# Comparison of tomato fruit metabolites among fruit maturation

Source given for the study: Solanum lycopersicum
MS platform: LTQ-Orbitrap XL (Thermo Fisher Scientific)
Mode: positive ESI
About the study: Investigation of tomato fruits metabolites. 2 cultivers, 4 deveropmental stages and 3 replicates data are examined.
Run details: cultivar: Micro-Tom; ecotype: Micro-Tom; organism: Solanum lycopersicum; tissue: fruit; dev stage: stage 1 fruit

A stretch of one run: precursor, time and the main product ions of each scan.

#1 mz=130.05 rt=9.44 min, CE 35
129.70 100

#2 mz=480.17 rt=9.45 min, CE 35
138.75 7
162.67 5
288.73 6
300.39 12
324.54 100
462.25 4

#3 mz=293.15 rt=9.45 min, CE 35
292.81 100

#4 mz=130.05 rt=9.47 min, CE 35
129.62 100

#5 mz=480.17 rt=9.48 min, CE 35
138.65 7
162.52 5
288.59 7
300.48 10
324.57 100
462.36 5

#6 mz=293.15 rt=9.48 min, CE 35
292.78 100

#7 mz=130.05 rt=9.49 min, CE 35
97.93 100
109.88 35

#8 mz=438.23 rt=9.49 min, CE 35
257.91 13
275.66 100

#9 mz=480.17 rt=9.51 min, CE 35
138.64 10
162.69 7
288.77 6
300.34 14
324.03 15
324.65 100

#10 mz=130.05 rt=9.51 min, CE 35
129.69 100

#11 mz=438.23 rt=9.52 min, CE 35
257.88 9
275.77 100
419.70 5
437.85 5

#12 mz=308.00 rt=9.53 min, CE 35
181.89 1
231.97 1
247.81 1
262.02 1
262.84 1
271.32 1
284.81 1
288.26 1
289.16 1
289.76 1
295.80 1
298.98 1
303.11 1
304.09 1
307.66 100

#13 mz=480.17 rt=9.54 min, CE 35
138.71 8
162.71 5
288.62 6
300.57 10
324.57 100
462.09 5

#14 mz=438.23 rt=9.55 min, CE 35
257.91 9
275.72 100
419.69 5
437.84 4

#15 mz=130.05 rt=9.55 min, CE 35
125.92 1
129.68 100

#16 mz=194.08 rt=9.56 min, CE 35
165.85 1
193.72 100

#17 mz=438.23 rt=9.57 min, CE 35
257.83 10
275.67 100

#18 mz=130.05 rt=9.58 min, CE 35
126.96 100

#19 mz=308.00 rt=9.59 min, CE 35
307.68 100

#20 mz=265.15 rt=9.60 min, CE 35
264.74 100

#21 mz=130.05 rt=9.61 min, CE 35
121.15 1
129.72 100

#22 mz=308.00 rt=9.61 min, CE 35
289.72 1
307.69 100

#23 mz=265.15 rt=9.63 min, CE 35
264.82 100

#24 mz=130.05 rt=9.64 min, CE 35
111.92 1
127.94 1
129.68 100

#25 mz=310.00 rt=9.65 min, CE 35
151.94 8
179.02 11
237.82 12
243.73 6
252.03 10
263.89 24
264.80 30
266.31 5
271.73 8
273.08 8
274.16 11
278.85 24
281.79 27
290.89 21
291.76 100
293.01 69
300.86 10
305.33 37

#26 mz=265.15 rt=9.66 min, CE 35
264.79 100

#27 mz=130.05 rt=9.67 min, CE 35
105.92 15
120.96 26
127.01 36
127.83 100

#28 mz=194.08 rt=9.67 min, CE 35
138.88 1
193.70 100

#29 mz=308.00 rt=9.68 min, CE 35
186.88 1
247.82 1
248.79 1
249.86 1
254.86 1
259.92 1
264.85 1
265.74 1
277.77 1
279.71 1
287.31 1
289.71 1
290.78 1
307.62 100

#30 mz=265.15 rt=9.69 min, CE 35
264.84 100

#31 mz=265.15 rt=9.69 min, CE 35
100.68 12
112.64 7
136.72 7
140.66 9
156.99 7
178.56 5
191.91 25
219.65 18
224.71 23
230.45 41
247.62 100
248.81 97
249.97 62

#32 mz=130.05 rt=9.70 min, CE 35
129.62 100

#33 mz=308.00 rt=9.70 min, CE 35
178.85 1
236.88 1
243.89 1
247.80 1
248.77 1
249.74 1
259.96 1
262.83 1
266.76 1
271.92 1
272.84 1
279.89 1
289.69 1
290.74 1
307.62 100

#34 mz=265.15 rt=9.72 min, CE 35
264.77 100

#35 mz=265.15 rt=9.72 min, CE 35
98.74 14
137.57 13
158.54 5
170.89 12
219.87 22
224.75 16
230.46 52
247.69 60
248.88 100
249.81 17

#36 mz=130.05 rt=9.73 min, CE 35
129.67 100

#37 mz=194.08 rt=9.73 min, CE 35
131.90 1
163.95 1
165.85 1
193.75 100

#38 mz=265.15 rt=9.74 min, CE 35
264.76 100

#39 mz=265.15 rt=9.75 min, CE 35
98.76 4
136.02 5
156.98 9
205.73 4
206.80 12
230.21 20
230.84 16
247.56 100
248.78 53
249.91 34
256.96 10

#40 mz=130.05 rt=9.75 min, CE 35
120.87 1
129.66 100

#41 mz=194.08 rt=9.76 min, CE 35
165.86 1
193.73 100

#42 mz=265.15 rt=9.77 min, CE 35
264.78 100

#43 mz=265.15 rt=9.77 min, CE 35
101.51 6
126.78 5
143.96 15
160.96 9
172.04 17
204.67 6
206.31 13
230.40 31
239.68 5
247.66 59
248.79 87
249.97 100

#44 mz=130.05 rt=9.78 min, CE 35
129.69 100

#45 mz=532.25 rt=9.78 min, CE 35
265.86 2
283.87 24
284.85 3
445.84 2
487.89 4
514.01 2
531.90 100

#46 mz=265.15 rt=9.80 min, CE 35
264.80 100

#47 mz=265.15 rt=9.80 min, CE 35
101.76 5
122.81 5
220.45 7
223.72 7
224.72 8
230.19 28
245.76 11
247.55 35
248.96 100
250.01 29

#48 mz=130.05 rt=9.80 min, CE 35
129.69 100

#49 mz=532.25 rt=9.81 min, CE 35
265.85 2
283.87 22
284.88 5
445.87 2
487.98 3
513.99 2
531.90 100

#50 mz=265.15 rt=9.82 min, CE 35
264.79 100

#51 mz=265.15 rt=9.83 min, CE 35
96.58 11
122.91 8
173.78 7
217.95 9
230.12 5
247.76 90
249.01 100
250.01 74
260.12 21

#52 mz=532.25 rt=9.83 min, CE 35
265.88 2
283.88 26
284.88 2
445.95 3
487.95 4
513.91 2
531.88 100

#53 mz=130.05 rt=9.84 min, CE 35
129.64 100

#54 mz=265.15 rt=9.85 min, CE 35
264.78 100

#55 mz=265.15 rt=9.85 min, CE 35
100.67 12
142.97 17
180.95 10
195.58 5
207.95 10
221.78 11
224.75 25
230.63 44
246.73 17
247.93 92
249.00 100
249.91 80

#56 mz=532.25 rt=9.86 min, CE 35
265.86 2
283.85 25
284.94 3
445.95 3
487.92 4
513.90 2
531.86 100

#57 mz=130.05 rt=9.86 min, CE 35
129.72 100

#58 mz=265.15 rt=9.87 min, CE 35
264.75 100

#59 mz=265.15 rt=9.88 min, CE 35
165.65 10
205.92 6
220.93 12
224.90 11
228.88 7
247.20 17
247.88 72
248.81 66
249.90 100

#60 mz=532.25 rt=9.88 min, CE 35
265.86 2
283.86 25
284.83 3
445.94 3
487.92 3
513.95 2
531.95 100

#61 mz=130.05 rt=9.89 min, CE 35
129.69 100

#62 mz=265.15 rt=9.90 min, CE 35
264.82 100

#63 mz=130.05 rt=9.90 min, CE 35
121.14 1
129.66 100

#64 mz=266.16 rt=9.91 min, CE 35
265.76 100

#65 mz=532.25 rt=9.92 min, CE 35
265.85 2
283.86 24
284.91 5
402.81 2
445.96 2
487.93 3
514.06 2
514.98 1
531.90 100

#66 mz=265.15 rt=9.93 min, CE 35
264.77 100

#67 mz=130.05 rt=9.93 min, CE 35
129.67 100

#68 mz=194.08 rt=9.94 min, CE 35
193.71 100

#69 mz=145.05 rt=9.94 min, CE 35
96.97 1
144.79 100

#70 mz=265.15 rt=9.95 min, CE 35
264.79 100

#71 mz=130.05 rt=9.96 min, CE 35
129.67 100

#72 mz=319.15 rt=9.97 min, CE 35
300.72 1
318.84 100

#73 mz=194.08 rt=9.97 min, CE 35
193.77 100

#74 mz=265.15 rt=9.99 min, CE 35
264.77 100
